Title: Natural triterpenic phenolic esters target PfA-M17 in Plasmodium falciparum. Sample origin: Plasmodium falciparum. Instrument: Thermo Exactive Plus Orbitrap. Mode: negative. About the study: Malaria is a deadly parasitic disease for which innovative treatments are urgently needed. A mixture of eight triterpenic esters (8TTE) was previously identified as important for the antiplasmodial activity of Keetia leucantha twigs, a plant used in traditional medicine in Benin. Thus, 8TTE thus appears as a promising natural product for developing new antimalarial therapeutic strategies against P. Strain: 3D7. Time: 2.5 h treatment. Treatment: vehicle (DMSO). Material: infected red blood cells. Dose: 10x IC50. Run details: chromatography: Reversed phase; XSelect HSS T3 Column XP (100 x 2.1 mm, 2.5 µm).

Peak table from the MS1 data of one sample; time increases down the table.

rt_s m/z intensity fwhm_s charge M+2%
845 302.232 4.0e6 9 1 -
845 372.901 1.1e6 78 - -
846 218.139 3.6e6 24 1 -
846 217.107 8.0e5 61 - -
847 232.154 3.1e6 6 - -
847 158.118 1.8e6 21 1 -
847 289.067 7.1e5 5 1 -
847 276.987 2.2e6 2 - -
847 282.206 1.2e6 9 1 -
847 246.170 7.4e5 54 1 -
848 161.081 2.6e6 7 1 -
848 176.100 1.3e6 6 1 -
848 355.332 5.4e5 12 1 -
849 303.082 3.9e6 6 1 -
849 196.975 6.5e5 5 - -
849 443.384 5.4e5 11 1 -
850 391.308 1.6e6 11 1 34
850 452.951 1.5e6 5 1 -
850 777.947 1.1e6 6 1 -
851 174.960 5.9e5 9 - -
851 158.081 4.7e5 6 - -
851 268.191 5.9e5 14 - -
852 200.128 5.6e5 14 - -
852 260.149 1.1e6 28 - -
853 232.154 3.9e6 6 - -
853 401.014 7.1e5 6 1 -
854 422.086 3.8e6 5 1 4
854 143.034 3.6e6 2 - -
854 598.049 6.1e5 6 1 -
855 248.022 9.4e5 5 1 -
856 174.960 5.0e5 17 - -
856 232.154 4.7e6 3 - -
856 182.988 2.1e6 5 - -
857 355.259 2.7e6 10 1 2
857 377.134 6.6e5 5 1 -
859 182.988 3.1e6 2 - -
859 196.938 1.2e6 74 - -
859 383.290 4.6e5 10 1 -
859 272.222 8.3e5 8 1 -
861 304.175 2.2e6 10 1 -
